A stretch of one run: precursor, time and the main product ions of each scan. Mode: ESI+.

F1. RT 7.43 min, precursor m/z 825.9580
m/z 158.964 (I=503), m/z 212.923 (I=338), m/z 229.081 (I=682)
m/z 236.950 (I=378), m/z 240.917 (I=503), m/z 342.930 (I=411)
m/z 462.296 (I=351), m/z 474.805 (I=470), m/z 475.768 (I=1000)
m/z 568.786 (I=338), m/z 582.947 (I=351), m/z 599.973 (I=424)
m/z 644.001 (I=530), m/z 673.933 (I=523), m/z 679.009 (I=444)
m/z 687.801 (I=543), m/z 765.200 (I=391), m/z 768.670 (I=344)
m/z 789.987 (I=344), m/z 793.547 (I=411), m/z 807.976 (I=464)
m/z 822.051 (I=397)

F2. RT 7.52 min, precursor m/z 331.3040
m/z 109.103 (I=398), m/z 162.024 (I=336), m/z 229.079 (I=336)
m/z 248.899 (I=129), m/z 251.199 (I=212), m/z 267.849 (I=286)
m/z 285.263 (I=357), m/z 313.198 (I=465), m/z 313.279 (I=328)
m/z 314.314 (I=411), m/z 329.205 (I=345), m/z 331.299 (I=1000)

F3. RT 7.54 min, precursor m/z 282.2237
m/z 109.101 (I=128), m/z 132.990 (I=112), m/z 181.161 (I=108)
m/z 219.065 (I=83), m/z 258.891 (I=68), m/z 260.031 (I=71)
m/z 270.917 (I=92), m/z 282.223 (I=1000)

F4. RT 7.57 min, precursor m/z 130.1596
m/z 90.507 (I=244), m/z 98.511 (I=183), m/z 130.160 (I=1000)

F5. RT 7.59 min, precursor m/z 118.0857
m/z 118.034 (I=109), m/z 118.086 (I=1000), m/z 118.138 (I=146)

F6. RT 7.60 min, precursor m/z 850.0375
m/z 197.079 (I=151), m/z 244.884 (I=100), m/z 309.193 (I=100)
m/z 346.998 (I=128), m/z 362.821 (I=114), m/z 379.015 (I=73)
m/z 451.960 (I=146), m/z 499.240 (I=181), m/z 508.740 (I=117)
m/z 516.267 (I=111), m/z 540.730 (I=78), m/z 543.934 (I=84)
m/z 553.840 (I=139), m/z 563.258 (I=87), m/z 621.730 (I=139)
m/z 632.767 (I=100), m/z 659.735 (I=183), m/z 662.714 (I=172)
m/z 737.686 (I=82), m/z 762.747 (I=73), m/z 807.997 (I=1000)
m/z 808.993 (I=190)

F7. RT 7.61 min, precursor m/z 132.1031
m/z 111.024 (I=383), m/z 132.102 (I=1000)

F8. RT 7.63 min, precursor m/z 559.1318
m/z 222.906 (I=18), m/z 289.045 (I=41), m/z 301.211 (I=6)
m/z 313.218 (I=24), m/z 319.959 (I=26), m/z 322.866 (I=35)
m/z 345.916 (I=20), m/z 358.085 (I=7), m/z 358.840 (I=34)
m/z 372.118 (I=22), m/z 373.100 (I=51), m/z 392.824 (I=33)
m/z 418.864 (I=21), m/z 447.119 (I=19), m/z 454.765 (I=24)
m/z 508.793 (I=23), m/z 520.043 (I=16), m/z 539.257 (I=15)
m/z 541.518 (I=10), m/z 550.739 (I=14), m/z 553.415 (I=7)
m/z 559.131 (I=1000)

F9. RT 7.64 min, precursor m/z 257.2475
m/z 95.014 (I=269), m/z 97.098 (I=146), m/z 170.998 (I=211)
m/z 219.209 (I=243), m/z 221.971 (I=155), m/z 233.212 (I=164)
m/z 257.251 (I=1000)

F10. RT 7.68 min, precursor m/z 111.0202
m/z 79.016 (I=812), m/z 88.021 (I=1000), m/z 99.913 (I=196)
m/z 101.996 (I=268)

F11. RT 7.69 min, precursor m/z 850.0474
m/z 175.998 (I=449), m/z 246.922 (I=283), m/z 248.926 (I=228)
m/z 296.078 (I=286), m/z 299.922 (I=373), m/z 360.758 (I=246)
m/z 431.964 (I=420), m/z 481.202 (I=188), m/z 484.795 (I=377)
m/z 503.443 (I=246), m/z 539.941 (I=406), m/z 542.635 (I=261)
m/z 636.971 (I=286), m/z 658.743 (I=315), m/z 662.504 (I=243)
m/z 713.636 (I=214), m/z 787.799 (I=214), m/z 807.992 (I=1000)
m/z 808.982 (I=435), m/z 825.836 (I=225), m/z 829.620 (I=257)
m/z 833.085 (I=214)

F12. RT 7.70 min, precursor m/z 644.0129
m/z 101.060 (I=948), m/z 137.012 (I=1000), m/z 204.116 (I=644)
m/z 255.134 (I=669), m/z 327.218 (I=444), m/z 341.967 (I=661)
m/z 400.137 (I=600), m/z 427.284 (I=800), m/z 436.784 (I=452)
m/z 440.095 (I=913), m/z 481.486 (I=635), m/z 512.828 (I=644)
m/z 520.790 (I=983), m/z 557.058 (I=652), m/z 586.785 (I=826)
m/z 599.025 (I=444), m/z 612.725 (I=444), m/z 640.592 (I=565)
m/z 641.400 (I=626), m/z 641.537 (I=696), m/z 641.937 (I=609)
m/z 642.045 (I=817)

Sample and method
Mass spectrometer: maXis
Method: C18 reverse phase, ESI positive, maXis
Run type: pooled QC
Project: Shiseido skin samples
Accession: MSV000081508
